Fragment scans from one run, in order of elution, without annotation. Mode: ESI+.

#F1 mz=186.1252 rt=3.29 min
75.0243 9
83.0849 24
116.0550 10
119.8806 12
121.0657 7
127.0936 33
135.0091 9
145.1034 43
146.1035 35
161.0078 7
163.1114 100
164.1208 15
181.1247 15
182.1269 9
186.1261 13

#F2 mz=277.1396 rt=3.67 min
82.9439 4
160.9204 4
172.0853 6
194.9409 4
199.0685 3
237.0307 4
275.2812 12
277.1402 100

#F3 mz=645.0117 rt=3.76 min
97.9905 35
243.1164 38
440.8463 34
440.9835 45
450.8452 25
452.7871 23
465.1368 31
503.0084 43
513.0090 25
556.0657 26
558.7675 43
564.7861 21
602.9633 27
606.8750 22
641.4923 57
643.4583 29
645.0196 100

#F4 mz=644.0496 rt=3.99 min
248.8043 65
373.8467 100
404.8669 57
404.8998 92
455.8967 81
483.7490 87
506.9812 46
522.5815 59
544.8723 57
560.8351 95
562.8217 70
584.7926 62
600.9884 62
642.3513 54

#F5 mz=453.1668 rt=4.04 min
187.0188 11
198.8690 9
236.8304 8
306.8517 5
310.9487 9
342.8958 10
384.9661 12
388.2436 8
397.1898 5
437.1409 8
439.1716 6
453.1669 100

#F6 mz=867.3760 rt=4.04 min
158.9594 9
173.1269 9
236.9770 8
251.1567 5
295.0138 6
411.3148 5
436.9038 7
437.9572 11
453.1672 100
454.1733 24
455.1279 6
455.1700 16
470.7216 7
583.0652 4
622.6636 6
656.3499 9
674.9350 8
681.0796 4
748.8755 7
751.1083 5
761.9730 5
763.1992 8
769.9856 5
786.9768 8
806.6024 7
810.9782 7
826.9005 7
865.0557 6

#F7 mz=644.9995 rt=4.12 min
151.0348 81
292.9933 68
342.9275 42
380.9632 36
428.1442 70
472.8045 49
480.8358 40
494.7464 34
513.7156 77
520.8151 38
541.8796 47
545.8365 51
558.7058 51
586.8248 34
598.7410 43
624.0460 43
625.0709 43
643.3372 47
644.9984 100

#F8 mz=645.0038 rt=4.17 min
250.9196 62
260.8456 56
280.0861 52
321.8386 46
354.8041 60
363.8420 58
372.8965 58
404.8717 81
464.0725 54
468.7751 83
473.7043 44
478.8788 77
495.2183 42
505.0202 100
522.8365 92
543.9353 58
547.8741 40
548.0767 56
564.8928 40
620.8499 52
623.3219 58
642.5748 77
645.0132 96

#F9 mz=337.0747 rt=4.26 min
112.9546 10
221.1116 8
241.0344 7
279.1464 7
288.1472 7
293.1347 9
319.1901 8
319.2320 6
328.9231 9
335.2177 11
335.2643 5
337.0738 100

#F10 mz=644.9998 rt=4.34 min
140.0697 53
200.9503 41
246.9379 49
258.9930 90
318.9663 33
322.8556 69
346.8056 65
366.9033 55
426.8364 100
428.8212 51
472.8725 78
477.9633 51
510.9140 33
545.7523 49
580.8088 57
584.0203 45
595.8980 39
643.4081 65
645.0038 41

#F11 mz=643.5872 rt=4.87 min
153.0180 76
164.9281 56
198.8632 74
244.0975 59
314.3394 59
334.8366 82
386.7776 82
391.2983 71
392.3339 76
400.8127 82
414.1210 100
512.2352 50
518.9313 71
520.8187 59
524.1957 82
538.6309 56
555.0762 53
607.3133 76
640.3134 62
643.5823 65

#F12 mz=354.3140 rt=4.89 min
75.0252 9
83.0842 8
95.0139 19
113.0752 8
118.0703 10
145.1069 12
147.0830 20
150.9322 9
155.0119 9
162.9956 8
169.1378 9
211.1831 10
233.1921 11
236.9219 8
295.2260 9
307.2701 11
313.2591 9
313.2988 21
314.3032 12
315.3012 8
329.2048 8
331.3027 100
332.3058 21
333.3070 10
336.2978 11
339.2407 9
349.3087 11
354.3163 27

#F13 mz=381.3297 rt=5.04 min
135.0015 13
174.9325 9
224.1530 12
264.2921 9
381.3267 100

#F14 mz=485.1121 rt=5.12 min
107.9634 74
163.1144 60
222.1568 51
258.8226 93
302.8409 47
371.1508 100
398.9764 63
411.1236 70
429.2797 77

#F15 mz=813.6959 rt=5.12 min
184.0728 100
185.0771 6
295.1650 7
337.0842 5
437.1962 4
482.0835 6
507.8882 6
545.4559 8
549.6410 8
616.7739 7
625.1127 4
626.6112 7
650.5747 5
650.8610 6
676.8312 4
690.7652 6
695.3614 8
708.0250 8
708.5681 4
711.6561 11
724.8160 6
770.4781 6
809.6561 5
813.6843 36

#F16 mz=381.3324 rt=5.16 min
80.9469 6
113.0835 9
117.9622 8
129.9870 12
150.0664 12
198.8640 9
203.0058 6
211.9429 6
257.8136 5
357.1008 8
359.3301 6
363.3163 10
379.3339 9
381.3275 100

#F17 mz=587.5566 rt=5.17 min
80.9449 49
140.0676 48
198.1196 27
256.0206 65
257.1374 51
278.8942 29
299.1435 38
300.1357 41
303.7705 43
345.9492 59
406.7466 36
437.1554 49
452.7440 33
485.1086 51
518.3281 30
525.9964 25
529.0878 33
539.8885 36
546.1266 40
568.7016 36
585.4572 35
586.0498 100

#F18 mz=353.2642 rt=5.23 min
75.0272 21
101.0390 13
103.0553 12
111.0598 11
113.0575 11
113.0761 8
117.0783 11
125.1286 11
131.0880 8
141.1082 11
147.0774 11
163.1096 5
169.1341 11
195.0950 12
233.0292 7
257.2268 8
285.2695 8
293.0562 6
296.2971 12
313.2882 74
314.2962 6
321.3327 6
331.3043 100
332.2914 15
349.3170 14
353.2695 88

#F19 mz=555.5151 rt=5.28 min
158.9651 9
173.1177 10
191.0047 6
210.9874 9
232.8866 6
233.1713 13
311.3005 8
316.8369 6
334.9143 6
346.0135 9
353.2626 8
472.7188 6
479.4455 9
526.1669 8
552.0898 6
552.5714 8
552.6346 9
553.2010 11
553.2560 100

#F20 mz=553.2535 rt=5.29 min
120.9376 6
158.9630 6
193.1165 5
216.0900 7
218.8822 7
221.1857 6
223.8809 6
232.8366 6
236.1804 8
281.0012 4
298.9733 4
313.1663 6
352.9906 9
403.9824 5
419.1803 14
422.2953 6
451.3043 14
516.7482 4
522.2079 6
538.5082 5
550.4174 5
550.4718 6
550.6304 33
551.6242 39
553.2574 100

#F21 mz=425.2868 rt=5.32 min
151.0730 11
205.0165 7
258.1862 6
284.8096 10
301.8913 9
302.8435 7
304.1391 11
307.9333 9
311.0117 5
311.2932 5
365.9256 8
385.1812 5
387.2867 9
387.8912 10
391.2034 4
425.2857 100

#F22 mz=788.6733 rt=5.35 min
184.0714 100
185.0820 16
219.0960 7
275.1121 5
292.9041 4
350.7891 5
410.1669 5
418.9209 3
424.8861 5
446.7769 8
483.2986 4
498.2199 5
501.2867 4
509.8035 6
531.7601 4
564.9501 5
567.1038 5
587.5483 6
600.1849 5
617.1145 5
663.1624 7
766.6303 5
773.5989 6
786.4396 4
786.5080 8
787.0003 6

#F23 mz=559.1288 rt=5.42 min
128.9512 6
206.8940 6
225.0428 4
226.9539 6
282.2719 8
283.8250 8
289.1354 6
295.1505 5
356.0794 6
358.7726 4
371.0836 8
373.1041 12
374.0956 7
379.1385 6
503.3840 5
557.4499 6
559.1286 100

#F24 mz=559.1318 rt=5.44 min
158.9616 3
199.0783 2
209.0102 2
224.0676 2
225.0570 3
243.8520 2
248.1384 2
255.0043 3
281.0504 3
283.3055 2
300.0607 4
301.0540 4
301.2110 21
303.0627 2
303.2270 2
317.1234 3
319.2204 3
355.0747 2
357.0676 6
371.1159 2
373.0840 3
402.9484 2
432.0812 2
521.1567 2
521.3228 2
525.2183 2
552.0618 2
559.1302 100

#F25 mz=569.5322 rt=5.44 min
80.9471 2
81.0682 2
109.0984 2
117.0368 2
189.0106 2
239.2319 2
267.2439 2
268.8411 2
281.2944 4
283.2852 2
295.2776 2
311.2986 2
312.3170 2
315.0593 2
317.2042 2
328.3433 2
331.2991 2
369.1937 2
374.3134 2
531.3234 2
537.3376 2
551.5267 5
552.5137 2
552.8755 2
553.5258 3
566.5729 4
567.3643 2
569.5322 100

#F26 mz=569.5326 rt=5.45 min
87.0424 2
145.1044 2
153.0498 2
242.8436 2
282.2778 2
283.2798 3
299.3024 2
309.3221 3
310.3067 4
311.3074 6
313.2831 2
314.7709 3
408.8386 2
411.2226 2
427.1387 2
432.8065 2
495.3274 2
524.1805 2
525.3981 3
551.3259 2
551.5129 3
551.6933 2
552.5497 4
553.5247 3
559.2364 2
566.5755 6
567.3440 2
569.5328 100

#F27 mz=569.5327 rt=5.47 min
136.0481 10
198.8601 11
206.9980 7
227.0766 7
230.1527 10
254.2544 10
281.2950 18
282.2808 17
283.2772 14
289.8907 7
300.2320 12
310.3077 24
311.3091 7
327.3324 6
328.3468 6
413.9743 7
441.2044 9
488.1109 8
490.2386 8
499.4368 9
534.4205 9
540.2205 10
551.5295 14
552.4706 7
553.4478 8
566.5872 15
567.5475 7
569.5279 100

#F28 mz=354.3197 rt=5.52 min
77.0057 17
89.0435 7
97.0964 8
101.0407 15
107.0508 11
107.9651 6
113.0242 8
113.0806 6
117.0689 14
127.0901 8
129.0719 15
131.0880 15
135.0794 7
145.1034 18
147.0425 6
147.0785 7
158.9586 7
161.1030 6
253.3048 9
254.1393 6
289.2084 7
295.2798 19
313.2918 50
314.2990 16
331.3024 100
332.3041 14
340.9369 6
354.3192 54

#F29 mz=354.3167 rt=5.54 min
75.0256 20
77.0042 10
87.0258 9
89.0412 22
95.0148 9
103.0357 10
103.0587 13
107.0515 12
113.0760 17
117.0716 25
123.1160 9
129.0729 15
131.0869 10
135.0825 9
141.1073 12
147.0800 27
275.2461 8
295.2818 17
296.2840 8
309.0221 12
313.2975 22
314.2902 15
331.3013 100
331.6616 9
332.3093 38
333.3182 9
341.0562 12
349.3046 19

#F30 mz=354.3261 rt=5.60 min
77.0085 15
89.0423 10
93.0389 11
94.9996 10
96.0107 9
99.0595 8
111.1157 9
113.0749 25
117.0740 13
127.0908 8
131.0863 11
143.1069 12
147.0844 26
163.1052 9
192.1034 17
204.1167 14
206.1656 11
207.0134 13
242.2128 11
245.2287 12
259.0930 8
295.0887 9
295.2787 19
306.2416 8
313.2967 54
315.3185 11
331.3013 100
332.3028 17

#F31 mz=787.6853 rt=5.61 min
108.1326 5
184.0715 100
185.0753 5
189.8794 7
263.7792 6
317.1461 4
401.8711 4
410.2159 5
440.3938 4
447.2418 6
453.8584 5
458.6958 7
475.1398 6
519.2567 5
556.1191 7
588.5427 5
607.2942 5
619.3893 6
657.4869 7
691.1918 5
722.1846 6
723.3622 5
745.6404 5
762.1715 4
770.8970 5
773.5932 6
774.6919 4
785.6529 5

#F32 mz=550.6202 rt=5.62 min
195.9698 49
241.1075 90
253.0933 68
271.1060 49
279.0916 80
298.3542 98
317.0817 73
342.7823 49
353.2577 100
369.3521 46
375.3197 78
381.2996 71
388.7560 44
421.7199 49
423.3631 59
446.7205 66
458.9680 83
459.3539 76
462.6552 54
469.2168 59
499.8951 56
511.2226 63
548.9651 54

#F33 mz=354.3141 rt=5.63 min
75.0247 16
84.0879 9
85.0501 11
95.0156 9
97.0443 8
97.0997 19
99.0640 12
113.0767 15
127.0931 40
129.0692 8
131.0847 13
135.0818 8
147.0811 12
161.1017 9
201.8589 9
203.1766 8
267.2170 9
270.0173 9
285.2729 12
295.2885 17
296.2848 10
313.2906 64
326.1450 11
329.2779 9
330.8773 10
331.3032 100
332.2987 10
349.3136 10

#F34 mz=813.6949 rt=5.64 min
140.0655 4
184.0722 100
185.0754 11
210.0789 3
291.0932 2
425.8668 2
426.2091 2
486.9441 2
626.5878 2
645.0731 2
648.2328 3
779.5504 2
809.5498 4
809.6569 2
810.5709 3
811.4943 3

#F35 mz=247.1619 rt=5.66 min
83.0580 9
124.0856 100
125.0884 12
148.0849 5
149.0900 7
156.0206 5
165.1105 7
189.1143 7
206.1320 4
247.1604 6

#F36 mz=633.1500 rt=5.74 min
80.9442 1
184.8903 2
223.0688 3
225.0555 2
227.8809 1
239.1247 1
242.8420 1
271.9715 1
284.9749 2
299.0730 1
301.0568 2
324.0109 1
355.0693 2
356.0363 1
356.0656 3
357.0731 3
358.0750 4
359.0268 1
359.0638 2
361.0315 1
371.1025 8
373.1048 8
374.0908 4
417.0319 1
445.1136 2
448.1079 1
596.1743 1
633.1493 100

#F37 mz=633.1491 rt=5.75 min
207.0389 1
208.0376 1
216.9243 1
223.0593 3
224.0641 4
224.9879 1
225.0595 2
267.9988 2
299.0566 2
300.0663 1
319.2199 1
355.0656 1
356.0811 3
357.0603 3
357.0954 1
358.0734 3
359.0306 2
371.1029 4
372.0941 2
373.0967 8
374.0919 4
431.0897 2
446.0988 1
447.1262 2
467.7262 2
618.3289 2
620.0817 2
633.1503 100

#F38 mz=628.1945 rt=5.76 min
157.0975 8
158.0193 7
167.0488 10
207.0341 12
208.0333 8
209.0345 11
223.0593 34
224.0589 10
266.9978 13
281.0528 19
282.0466 12
285.0095 14
299.0594 14
341.0128 8
355.0696 92
356.0677 50
357.0602 17
359.0219 11
371.1013 100
372.1028 22
373.0972 26
375.0967 9
429.0919 14
430.0851 8
445.1162 20
446.0986 10
446.1294 18
519.1607 9

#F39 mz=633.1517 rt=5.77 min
164.1200 13
254.8183 6
355.0653 8
356.0690 8
357.0735 24
372.0999 9
373.0941 10
375.0891 7
405.3003 7
418.0351 6
501.1117 7
505.1108 11
507.2905 9
514.3766 8
530.8415 6
549.1773 15
576.3713 8
586.7361 7
607.7327 8
614.2556 8
629.5621 10
630.5023 7
631.2996 17
631.4126 11
631.4959 5
631.5388 10
633.1576 100

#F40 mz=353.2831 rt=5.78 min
77.0056 5
89.0405 5
90.9772 7
97.0450 6
103.0605 13
113.0755 5
117.0724 10
119.0706 4
131.0884 6
132.0889 6
141.1066 5
146.1060 8
147.0840 9
161.0990 6
185.0539 5
197.1715 4
206.0308 4
218.8682 6
283.8331 5
295.2948 7
296.2911 6
311.0064 6
313.2856 21
314.2983 6
331.3047 42
332.3079 15
351.2542 6
353.2788 100

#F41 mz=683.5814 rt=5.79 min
167.1022 2
171.1563 2
197.0765 2
221.0818 3
284.8196 2
287.0379 2
351.2462 3
353.2838 100
354.2863 20
355.2788 11
421.3571 2
481.2480 3
574.0505 2
643.5937 2
681.4219 2

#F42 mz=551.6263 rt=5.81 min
80.9458 72
111.0174 83
179.0997 77
184.8872 79
196.9948 70
203.0613 72
241.2222 72
262.8807 66
263.1178 70
264.2615 49
274.8294 51
280.2545 55
282.2729 60
334.8086 49
338.8635 64
339.1058 94
341.2019 74
344.9235 60
380.7608 62
402.9210 100
437.1937 74
446.9901 60
462.7471 62
490.9790 79
513.1210 98
513.3578 57
521.7949 83
526.1787 49

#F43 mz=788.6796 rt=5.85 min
184.0714 100
185.0789 7
246.1053 5
256.8159 4
293.2089 3
428.8813 5
471.7510 3
475.1911 3
503.3055 3
587.5701 4
589.6688 4
594.3948 4
601.5523 5
612.3126 3
614.9568 4
732.6054 3
733.0101 2
745.2703 4
785.1874 5
785.5461 3
786.4636 3
788.6824 11

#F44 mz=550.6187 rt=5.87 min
80.9477 100
83.0862 46
137.0567 56
195.0954 59
213.1622 83
227.0558 58
302.7992 36
373.7283 31
391.1846 81
448.7657 29
481.4501 31
486.9689 51
510.7601 61
516.7090 31
517.4559 51
528.4077 58

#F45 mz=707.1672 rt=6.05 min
223.0609 2
256.8032 3
270.9751 3
281.0508 2
297.0908 6
337.0203 2
345.8582 2
358.0518 4
371.0673 2
373.0886 5
373.2296 3
374.1066 3
375.1103 5
376.9780 2
399.8356 3
427.2552 2
431.0858 2
447.1202 10
450.2295 2
478.6756 2
489.3067 3
553.7582 2
574.8105 2
619.0993 2
652.8408 2
679.4674 3
696.1677 5
707.1707 100

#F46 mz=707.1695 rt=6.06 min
190.9969 1
207.0374 1
225.0377 1
244.1656 1
267.9923 1
268.9942 1
281.0555 1
299.0601 1
341.0151 1
342.0198 1
355.0665 1
356.0709 4
357.0624 3
358.0636 2
359.0347 1
371.1013 1
372.1041 1
373.1032 2
429.0902 1
430.0819 1
446.1094 1
447.1085 1
450.7538 1
637.9454 1
644.0157 1
677.3968 1
705.5279 1
707.1694 100

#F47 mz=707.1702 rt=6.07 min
82.9435 1
115.0753 1
223.0554 1
225.0642 1
254.8232 1
269.9893 1
297.0824 1
298.0984 1
299.0940 2
301.0560 1
317.0936 1
344.7677 1
355.0750 1
356.0659 3
357.0691 4
358.0636 1
361.0226 1
371.0974 2
373.0933 2
374.0624 1
374.1075 1
429.0927 1
447.1114 1
448.1161 1
643.6368 1
644.0119 1
665.4695 1
707.1693 100

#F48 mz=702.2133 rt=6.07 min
167.0566 11
222.8521 10
223.0634 48
224.0605 9
225.0429 10
226.0414 12
251.9623 9
265.0201 11
266.9995 19
281.0484 23
297.0779 12
299.0593 27
301.0562 13
341.0188 31
355.0725 100
356.0652 28
358.0668 20
359.0227 27
371.0323 12
371.0984 40
372.1086 34
373.0914 16
429.0848 35
430.0933 12
431.0818 20
445.1206 43
447.1259 26
559.5116 16

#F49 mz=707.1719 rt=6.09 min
82.9441 2
186.9817 3
223.0591 3
238.9874 2
267.0072 2
297.0803 2
338.8780 3
356.0605 2
359.0174 2
362.9517 2
371.0984 3
372.1101 3
373.0938 4
375.0818 2
379.3054 3
401.9869 3
431.0905 5
432.0895 3
442.6517 3
444.6505 2
445.1201 2
447.1245 2
460.9294 2
473.2825 2
644.0028 6
644.9684 3
666.9941 2
707.1713 100

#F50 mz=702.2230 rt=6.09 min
80.9507 20
167.0550 39
168.0498 32
200.8586 34
216.9192 21
223.0611 100
224.0591 28
227.0387 19
254.8181 22
266.9949 27
281.0548 39
284.8114 24
297.0725 19
301.1329 22
323.9967 20
355.0734 50
359.0259 25
364.7834 23
371.0976 85
372.1100 42
373.0860 36
429.0922 43
430.0996 20
445.1117 51
519.1419 22
531.0287 24
552.5745 22
609.9142 24

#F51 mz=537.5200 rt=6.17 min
95.0849 2
138.9061 3
206.0362 2
281.2936 31
282.2789 100
283.2791 27
284.2834 4
299.3055 54
300.3073 9
301.3157 2
310.3138 3
311.2989 2
365.2496 2
519.5205 2
520.5315 3

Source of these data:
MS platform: maXis
Run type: blank
Study: DrugMetabolism
Keywords: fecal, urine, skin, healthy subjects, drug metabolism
